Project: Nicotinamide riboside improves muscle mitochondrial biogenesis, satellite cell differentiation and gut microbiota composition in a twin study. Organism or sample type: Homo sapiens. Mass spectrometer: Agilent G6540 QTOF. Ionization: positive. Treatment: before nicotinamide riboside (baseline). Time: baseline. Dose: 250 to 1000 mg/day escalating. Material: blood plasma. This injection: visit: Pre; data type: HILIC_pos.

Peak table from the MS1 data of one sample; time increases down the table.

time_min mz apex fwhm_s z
4.53 176.011 5.3e2 2 -
4.53 454.371 5.1e2 13 -
4.54 336.313 7.6e2 12 -
4.54 111.091 5.6e2 7 -
4.54 372.347 5.2e2 10 -
4.54 69.069 5.0e2 3 -
4.54 354.339 5.0e2 7 -
4.54 208.136 4.8e2 12 -
4.54 688.518 4.0e2 7 -
4.54 601.476 3.8e2 4 -
4.55 644.402 1.7e3 2 1
4.55 337.142 1.5e3 7 1
4.55 168.122 8.2e2 15 -
4.55 160.037 5.5e2 3 -
4.55 381.340 4.7e2 12 -
4.55 237.234 4.1e2 10 -
4.56 394.164 9.0e2 9 -
4.56 794.546 8.4e2 6 1
4.56 469.435 7.7e2 6 -
4.56 243.133 5.8e2 7 -
4.57 391.285 1.6e3 32 -
4.57 227.175 8.4e2 6 -
4.57 541.451 5.3e2 10 -
4.58 165.110 3.9e2 7 -
4.58 211.171 3.8e2 4 -
4.59 339.345 1.2e3 7 -
4.59 251.185 5.6e2 7 -
4.59 300.201 5.1e2 2 -
4.59 237.232 3.9e2 10 -
4.60 105.954 1.0e3 23 -
4.60 211.143 4.5e2 7 -
4.61 382.380 1.1e3 6 -
4.61 212.147 9.1e2 7 -
4.61 237.171 5.9e2 9 -
4.61 378.328 5.1e2 6 -
4.61 196.144 4.7e2 7 -
4.61 158.155 4.5e2 4 -
4.62 392.287 6.2e2 4 -
4.62 243.207 4.0e2 8 -
4.63 241.156 1.1e3 5 -
4.63 359.126 6.4e2 9 -
4.63 665.461 4.2e2 6 -
4.63 153.102 4.1e2 4 -
4.63 171.148 3.8e2 7 -
4.64 158.067 1.9e3 15 -
4.64 180.049 9.1e2 12 -
4.64 707.491 7.6e2 7 -
4.64 130.049 6.5e2 3 -
4.64 469.394 5.3e2 5 -
4.64 197.130 4.9e2 7 -
4.64 256.173 4.6e2 5 -
4.64 202.180 4.4e2 6 -
4.64 288.228 4.3e2 7 -
4.64 285.299 4.3e2 9 -
4.65 333.299 4.7e2 10 -
4.66 224.129 1.4e3 10 -
4.66 210.160 7.5e2 6 -
4.66 157.133 6.8e2 4 -
4.66 256.177 5.1e2 4 -
4.66 391.346 4.9e2 10 -
4.66 322.284 4.2e2 7 -
4.66 170.130 3.8e2 6 -
4.67 174.125 4.4e2 3 -
4.67 450.319 4.2e2 7 -
4.68 250.178 7.6e2 4 -
4.68 559.517 5.2e2 3 -
4.68 289.294 4.0e2 2 -
4.68 685.435 3.8e2 2 -
4.69 261.129 5.1e2 7 -
4.70 355.281 1.3e3 2 -
4.70 1416.728 9.3e2 9 1
4.70 369.297 6.0e2 10 -
4.70 840.843 5.4e2 8 -
4.70 283.122 4.9e2 4 -
4.70 341.265 4.8e2 9 -
4.72 1451.717 8.2e2 9 -
4.72 975.311 6.0e2 6 2
4.72 873.333 5.3e2 4 -
4.73 132.003 2.1e3 6 -
4.73 1043.799 1.1e3 10 -
4.73 473.341 5.2e2 8 -
4.73 501.373 4.7e2 5 -
4.73 668.865 4.5e2 5 -
4.73 531.384 4.4e2 8 -
4.74 304.101 1.4e3 4 -
4.74 429.318 7.8e2 10 -
4.74 907.323 4.6e2 8 -
4.75 413.322 8.1e2 9 -
4.75 1552.696 8.1e2 8 -
4.75 487.358 7.1e2 8 -
4.75 400.310 6.5e2 9 -
4.75 1417.223 6.0e2 8 -
4.75 736.858 5.3e2 7 -
4.75 65.606 5.1e2 6 -
4.75 89.288 4.7e2 5 -
4.75 77.070 4.6e2 7 -
4.76 443.332 1.4e3 6 1
4.76 399.307 1.3e3 7 -
4.76 1144.777 1.3e3 8 -
4.76 1111.285 6.0e2 9 -
